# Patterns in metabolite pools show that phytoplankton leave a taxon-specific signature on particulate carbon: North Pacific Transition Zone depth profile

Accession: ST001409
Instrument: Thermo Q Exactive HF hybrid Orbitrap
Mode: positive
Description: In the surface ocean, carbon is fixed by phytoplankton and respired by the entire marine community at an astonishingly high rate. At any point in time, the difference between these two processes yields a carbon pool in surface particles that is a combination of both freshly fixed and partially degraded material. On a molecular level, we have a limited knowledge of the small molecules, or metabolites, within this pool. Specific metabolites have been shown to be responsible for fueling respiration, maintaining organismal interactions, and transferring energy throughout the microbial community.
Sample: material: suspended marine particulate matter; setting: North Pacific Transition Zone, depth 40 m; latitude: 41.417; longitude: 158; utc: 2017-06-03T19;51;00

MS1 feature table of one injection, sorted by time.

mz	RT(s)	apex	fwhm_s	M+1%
163.098	5	3.8e5	6	-
102.055	5	3.7e5	5	-
114.055	5	2.8e5	5	-
228.069	5	2.6e5	5	-
72.045	5	2.5e5	5	-
128.071	5	2.5e5	4	-
144.102	5	1.8e5	4	-
195.088	5	1.8e5	5	-
126.092	5	1.8e5	4	-
128.107	5	1.5e5	4	-
82.066	5	1.4e5	6	-
146.081	5	1.3e5	4	-
139.050	5	1.2e5	5	-
73.040	5	9.7e4	5	-
112.040	5	9.0e4	5	-
118.123	6	3.1e5	5	-
154.086	6	2.6e5	5	-
69.045	6	2.5e5	6	-
60.045	6	2.5e5	6	-
178.986	6	1.8e5	6	-
197.129	6	1.4e5	7	-
126.055	6	1.3e5	5	-
138.055	6	1.1e5	5	-
124.040	6	8.6e4	6	-
156.102	6	8.2e4	5	-
122.060	6	8.1e4	27	-
140.071	6	6.9e4	5	-
142.050	6	5.2e4	5	-
79.022	6	4.7e4	6	-
158.118	7	2.9e5	3	-
60.082	7	2.8e5	7	-
169.170	7	2.6e5	4	-
156.991	7	2.5e5	4	-
160.097	7	2.5e5	5	-
183.162	7	2.4e5	4	-
227.561	7	1.6e5	6	-
173.201	7	1.5e5	4	-
128.144	7	1.2e5	3	-
132.138	8	3.2e5	4	-
144.927	8	3.0e5	5	-
383.400	9	1.4e5	26	-
339.264	9	1.2e5	22	-
153.045	9	6.8e4	6	-
354.099	9	5.1e4	6	-
153.139	9	1.1e5	7	-
410.161	9	8.8e4	4	-
212.033	9	8.7e4	38	-
309.041	9	8.3e4	14	-
292.036	9	6.6e4	7	-
316.176	9	4.9e4	24	-
177.045	10	2.8e5	5	-
179.043	10	1.3e5	6	-
204.056	10	9.0e4	5	-
456.307	10	8.6e4	6	-
389.207	10	6.7e4	13	-
422.184	10	6.3e4	26	-
210.028	10	5.9e4	8	-
146.998	10	5.8e4	6	-
273.181	10	5.5e4	13	-
429.024	10	5.3e4	6	-
265.977	10	5.3e4	4	-
213.064	10	4.3e4	16	-
175.029	10	3.9e4	5	-
381.238	11	1.4e5	19	33
465.260	11	6.9e4	11	-
411.182	11	5.6e4	7	-
398.217	11	4.7e4	18	-
413.010	11	4.3e4	5	-
425.197	11	3.9e4	6	-
64.016	12	3.4e5	18	-
520.355	12	1.4e5	11	-
105.043	12	1.4e5	14	-
427.025	12	1.2e5	6	-
106.065	12	1.1e5	30	-
176.024	12	5.7e4	8	-
242.223	12	4.0e4	37	-
380.174	13	1.1e5	14	-
358.233	13	1.0e5	19	-
256.059	13	8.2e4	87	-
421.200	13	6.2e4	32	-
430.036	13	6.2e4	7	-
329.280	13	4.9e4	91	-
338.092	13	4.6e4	14	-
237.946	14	1.6e5	10	-
239.944	14	1.4e5	11	-
398.265	14	9.9e4	21	-
302.223	14	8.4e4	23	-
403.025	14	7.8e4	8	-
209.013	14	7.4e4	24	-
286.212	14	7.4e4	24	-
433.255	14	6.0e4	18	-
323.270	14	5.9e4	23	-
396.168	14	4.0e4	11	-
194.085	15	3.6e5	95	-
285.181	15	1.7e5	24	19
357.967	15	1.6e5	13	-
384.978	15	1.5e5	13	-
400.992	15	1.3e5	21	-
386.976	15	7.9e4	10	-
95.069	15	7.8e4	20	-
